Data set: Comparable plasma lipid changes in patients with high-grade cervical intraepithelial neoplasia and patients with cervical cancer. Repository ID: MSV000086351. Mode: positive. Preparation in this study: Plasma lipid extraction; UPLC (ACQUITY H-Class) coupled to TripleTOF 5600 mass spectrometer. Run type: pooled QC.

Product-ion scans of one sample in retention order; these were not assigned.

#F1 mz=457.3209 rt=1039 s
457.324 (999), 59.062 (244), 59.066 (244), 423.257 (244)

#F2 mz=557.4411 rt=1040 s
557.436 (999), 548.899 (103)

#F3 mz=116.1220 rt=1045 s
74.099 (999), 72.082 (60)

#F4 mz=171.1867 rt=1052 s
171.183 (999), 171.187 (787), 89.075 (595), 55.057 (192)

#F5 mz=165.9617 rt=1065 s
165.961 (999), 149.132 (426), 124.940 (246), 65.934 (164), 80.949 (164), 107.968 (164), 121.971 (164), 124.087 (164), 152.940 (164)

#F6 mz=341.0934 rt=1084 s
341.099 (999), 341.091 (630), 128.951 (41), 164.919 (41), 59.061 (21)

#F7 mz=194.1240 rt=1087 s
135.043 (999), 135.040 (487), 135.049 (487), 58.065 (244), 59.069 (244), 73.081 (244), 77.046 (244), 81.059 (244), 104.077 (244), 117.090 (244), 129.071 (244), 134.061 (244), 134.073 (244), 137.053 (244), 149.063 (244), 177.148 (244)

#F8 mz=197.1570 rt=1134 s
155.081 (999), 113.033 (607), 197.160 (607), 113.050 (392), 58.070 (196)

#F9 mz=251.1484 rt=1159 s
98.982 (999), 174.992 (999), 251.146 (768), 117.092 (576), 59.049 (384), 59.066 (384), 175.134 (384), 209.143 (384), 233.154 (384), 233.195 (384)

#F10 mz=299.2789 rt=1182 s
299.277 (999), 240.014 (277), 254.990 (277), 257.970 (277), 282.215 (139)
